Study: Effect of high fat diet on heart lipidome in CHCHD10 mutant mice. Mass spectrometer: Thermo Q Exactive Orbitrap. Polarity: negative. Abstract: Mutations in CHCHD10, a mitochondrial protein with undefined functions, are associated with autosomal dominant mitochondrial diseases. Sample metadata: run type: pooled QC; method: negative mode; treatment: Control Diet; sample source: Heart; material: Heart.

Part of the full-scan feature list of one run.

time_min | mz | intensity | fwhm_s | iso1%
17.23 | 339.1993 | 2.8e5 | 8 | -
17.23 | 831.4986 | 2.0e5 | 10 | -
17.25 | 1528.0383 | 4.9e5 | 14 | 92
17.25 | 974.6848 | 2.4e5 | 10 | -
17.25 | 808.5511 | 1.8e5 | 7 | -
17.28 | 904.5684 | 7.4e5 | 11 | 48
17.28 | 1496.0677 | 5.3e5 | 7 | 67
17.28 | 708.4975 | 4.1e5 | 10 | 41
17.28 | 946.5790 | 2.1e5 | 23 | -
17.28 | 926.5940 | 2.0e5 | 7 | -
17.28 | 801.5030 | 1.9e5 | 9 | -
17.28 | 1266.9812 | 1.8e5 | 6 | -
17.30 | 1478.0219 | 6.7e5 | 9 | 125
17.30 | 1530.0840 | 5.1e5 | 6 | -
17.30 | 723.5163 | 3.5e5 | 9 | -
17.30 | 747.5626 | 2.8e5 | 13 | -
17.30 | 900.5682 | 2.6e5 | 10 | -
17.30 | 1466.9687 | 1.7e5 | 20 | -
17.30 | 289.0561 | 1.5e5 | 10 | -
17.30 | 271.0455 | 1.4e5 | 28 | -
17.32 | 823.5489 | 3.3e5 | 12 | -
17.32 | 738.5619 | 3.1e5 | 7 | -
17.32 | 937.5813 | 2.1e5 | 6 | -
17.32 | 1583.1182 | 1.8e5 | 9 | -
17.35 | 1565.9603 | 3.3e5 | 26 | -
17.35 | 1596.1010 | 3.0e5 | 10 | -
17.35 | 1513.0452 | 2.4e5 | 11 | 111
17.35 | 925.5918 | 2.4e5 | 9 | -
17.35 | 895.5781 | 1.9e5 | 9 | -
17.35 | 696.4971 | 1.8e5 | 11 | -
17.37 | 1556.1034 | 8.6e5 | 9 | 119
17.37 | 744.5631 | 5.1e5 | 9 | 41
17.37 | 213.1465 | 2.6e5 | 9 | -
17.37 | 936.5376 | 2.2e5 | 7 | -
17.40 | 1522.0826 | 7.0e5 | 16 | 96
17.40 | 1554.0541 | 4.1e5 | 15 | 66
17.40 | 1571.0897 | 3.7e5 | 19 | -
17.40 | 561.5224 | 3.6e5 | 10 | -
17.40 | 1582.1126 | 3.3e5 | 22 | -
17.40 | 894.4816 | 3.1e5 | 13 | -
